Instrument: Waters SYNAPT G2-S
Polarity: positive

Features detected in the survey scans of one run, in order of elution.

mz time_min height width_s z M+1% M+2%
270.976 17.48 2.6e2 53 - - -
764.216 17.54 9.8e2 137 - - -
519.137 17.54 9.7e2 122 - - -
794.718 17.54 7.4e2 186 - - -
608.390 17.54 6.3e2 85 - - -
210.159 17.54 5.9e2 53 - - -
809.730 17.54 5.3e2 65 - - -
283.263 17.54 3.7e2 65 - - -
475.000 17.54 3.5e2 85 - - -
158.190 17.54 3.3e2 81 - - -
520.137 17.62 6.9e2 90 - - -
786.599 17.62 6.9e2 203 - - -
822.731 17.62 5.5e2 37 - - -
127.073 17.62 5.0e2 155 - - -
841.664 17.62 5.0e2 129 - - -
347.313 17.62 4.7e2 210 - - -
815.687 17.62 4.3e2 32 - - -
523.469 17.62 4.3e2 134 - - -
754.242 17.62 3.4e2 45 - - -
490.057 17.62 2.9e2 20 - - -
121.102 17.62 2.8e2 28 - - -
224.177 17.62 2.8e2 24 - - -
371.227 17.67 1.0e3 121 - - -
322.212 17.67 6.6e2 207 - - -
173.079 17.67 4.8e2 167 - - -
207.149 17.67 4.6e2 150 - - -
193.143 17.67 4.1e2 32 - - -
445.119 17.67 3.7e2 40 - - -
838.749 17.67 3.7e2 45 - - -
125.071 17.73 1.3e3 219 - - -
294.205 17.73 7.9e2 137 - - -
224.059 17.73 7.4e2 122 - - -
836.767 17.73 7.1e2 37 - - -
261.196 17.73 5.3e2 105 - - -
277.190 17.73 5.2e2 117 - - -
299.041 17.73 3.4e2 32 - - -
147.066 17.73 3.3e2 25 - - -
362.371 17.73 2.9e2 42 - - -
371.097 17.81 7.8e2 49 - - -
835.748 17.81 5.6e2 85 - - -
607.389 17.81 5.3e2 77 - - -
520.331 17.81 5.2e2 183 - - -
551.502 17.81 5.1e2 187 - - -
265.020 17.81 4.2e2 85 - - -
166.108 17.81 4.2e2 69 - - -
402.408 17.81 2.9e2 42 - - -
496.418 17.81 2.9e2 49 - - -
327.200 17.87 1.4e3 219 - - -
210.185 17.87 9.8e2 194 - - -
407.336 17.87 5.8e2 292 - - -
436.356 17.87 3.5e2 57 - - -
818.720 17.87 3.5e2 32 - - -
651.644 17.87 3.5e2 33 - - -
298.077 17.87 3.2e2 57 - - -
284.025 17.95 7.6e2 62 - - -
227.201 17.95 5.2e2 162 - - -
615.174 17.95 5.0e2 122 - - -
761.587 17.95 4.2e2 57 - - -
351.098 17.95 3.8e2 52 - - -
457.271 17.95 3.6e2 69 - - -
121.040 17.95 3.5e2 57 - - -
137.096 17.95 2.9e2 40 - - -
133.086 18.01 1.4e3 244 - - -
181.133 18.01 8.0e2 94 - - -
207.185 18.01 5.8e2 119 - - -
238.179 18.01 5.4e2 114 - - -
808.741 18.01 5.2e2 74 - - -
372.101 18.01 5.0e2 42 - - -
374.340 18.01 5.0e2 149 - - -
795.718 18.01 3.8e2 50 - - -
325.209 18.01 3.8e2 57 - - -
815.642 18.01 3.6e2 89 - - -
345.990 18.01 2.9e2 17 - - -
837.758 18.09 8.1e2 80 - - -
723.511 18.09 7.8e2 82 - - -
838.238 18.09 7.6e2 110 - - -
199.181 18.09 7.4e2 162 - - -
223.217 18.09 6.3e2 28 - - -
707.132 18.09 5.9e2 53 - - -
711.206 18.09 5.8e2 109 - - -
208.031 18.09 4.7e2 72 - - -
788.670 18.09 4.3e2 20 - - -
792.674 18.09 4.2e2 40 - - -
540.444 18.09 3.9e2 73 - - -
238.197 18.09 3.8e2 37 - - -
222.086 18.09 3.6e2 60 - - -
728.592 18.09 3.3e2 85 - - -
281.189 18.09 2.5e2 45 - - -
177.112 18.15 8.6e2 175 - - -
286.310 18.15 8.2e2 207 - - -
539.165 18.15 6.5e2 77 - - -
820.728 18.15 5.0e2 33 - - -
309.212 18.15 4.7e2 50 - - -
358.012 18.15 4.5e2 102 - - -
283.175 18.21 1.0e3 268 - - -
726.224 18.21 7.0e2 119 - - -
452.393 18.21 3.2e2 40 - - -
824.755 18.29 9.5e2 49 - - -
664.461 18.29 9.4e2 82 1 51 -
539.160 18.29 8.2e2 174 - - -
178.123 18.29 7.3e2 150 - - -
292.190 18.29 6.9e2 114 - - -
821.733 18.29 6.6e2 65 - - -
564.355 18.29 6.4e2 102 - - -
432.279 18.29 5.7e2 69 - - -
184.180 18.29 5.7e2 93 - - -
228.101 18.29 5.2e2 77 - - -
261.195 18.29 5.2e2 64 - - -
290.176 18.29 4.8e2 17 - - -
696.434 18.29 4.7e2 60 - - -
835.734 18.29 4.6e2 32 - - -
164.107 18.29 4.6e2 125 - - -
792.706 18.29 4.3e2 93 - - -
324.200 18.29 4.0e2 33 - - -
376.355 18.29 3.3e2 52 - - -
549.484 18.29 3.2e2 52 - - -
752.232 18.35 1.4e3 105 - - -
823.749 18.35 7.5e2 40 - - -
309.187 18.35 5.7e2 21 - - -
760.580 18.35 5.3e2 25 - - -
796.744 18.35 5.3e2 72 - - -
816.697 18.35 3.3e2 45 - - -
818.668 18.35 2.8e2 35 - - -
309.217 18.43 9.7e2 175 - - -
810.748 18.43 8.3e2 41 - - -
125.107 18.43 8.2e2 207 - - -
512.415 18.43 7.5e2 122 - - -
706.129 18.43 7.4e2 78 - - -
847.750 18.43 5.2e2 73 - - -
319.283 18.43 3.5e2 73 - - -
314.283 18.43 2.7e2 52 - - -
261.130 18.48 8.5e2 49 - - -
820.740 18.48 6.3e2 90 - - -
476.306 18.48 5.9e2 113 - - -
101.060 18.48 5.2e2 80 - - -
305.186 18.48 4.3e2 90 - - -
754.637 18.48 3.4e2 28 - - -
311.270 18.48 3.4e2 37 - - -
607.383 18.48 3.3e2 28 - - -
628.500 18.48 3.2e2 24 - - -
195.112 18.48 2.8e2 48 - - -
836.764 18.56 7.8e2 65 - - -
175.132 18.56 5.4e2 179 - - -
313.320 18.56 4.9e2 85 - - -
787.600 18.56 4.6e2 178 - - -
307.202 18.56 4.0e2 57 - - -
235.181 18.56 3.4e2 40 - - -
590.424 18.56 2.8e2 32 - - -
210.157 18.62 7.1e2 105 - - -
723.500 18.62 5.0e2 48 - - -
809.742 18.62 5.0e2 37 - - -
193.170 18.62 4.7e2 230 - - -
614.481 18.62 4.7e2 122 - - -
320.292 18.62 4.3e2 24 - - -
358.063 18.62 4.1e2 15 - - -
125.082 18.62 4.0e2 49 - - -
546.397 18.62 3.8e2 77 - - -
694.177 18.62 3.6e2 33 - - -
369.428 18.62 2.9e2 33 - - -
340.394 18.62 2.6e2 24 - - -
848.767 18.68 8.6e2 97 - - -
600.465 18.68 7.4e2 90 - - -
388.253 18.68 4.8e2 159 - - -
603.531 18.68 4.7e2 45 - - -
526.429 18.68 3.8e2 80 - - -
424.364 18.68 3.3e2 24 - - -
230.139 18.68 3.2e2 57 - - -
274.168 18.76 4.5e2 61 - - -
764.203 18.76 4.2e2 24 - - -
651.141 18.76 3.9e2 60 - - -
845.700 18.76 3.9e2 35 - - -
768.709 18.76 3.4e2 48 - - -
137.096 18.76 3.4e2 44 - - -
358.044 18.76 3.3e2 61 - - -
253.143 18.76 2.9e2 81 - - -
557.443 18.76 2.9e2 60 - - -
415.252 18.82 5.8e2 191 - - -
331.213 18.82 5.6e2 28 - - -
198.991 18.82 4.5e2 288 - - -
753.233 18.82 4.5e2 89 - - -
309.189 18.82 4.4e2 92 - - -
688.520 18.82 4.2e2 28 - - -
780.707 18.82 4.2e2 105 - - -
311.202 18.82 4.1e2 25 - - -
552.635 18.82 3.8e2 93 - - -
109.101 18.82 3.0e2 62 - - -
292.227 18.82 2.9e2 32 - - -
236.202 18.82 2.8e2 28 - - -
728.595 18.82 2.6e2 48 - - -
794.706 18.82 2.4e2 40 - - -
153.139 18.90 6.9e2 165 - - -
468.389 18.90 6.8e2 210 - - -
239.149 18.90 6.5e2 102 - - -
615.178 18.90 5.7e2 100 - - -
207.186 18.90 5.2e2 138 - - -
672.525 18.90 4.6e2 28 - - -
652.409 18.90 4.4e2 325 - - -
371.325 18.90 4.3e2 24 - - -
708.129 18.90 3.7e2 53 - - -
389.397 18.90 2.9e2 20 - - -
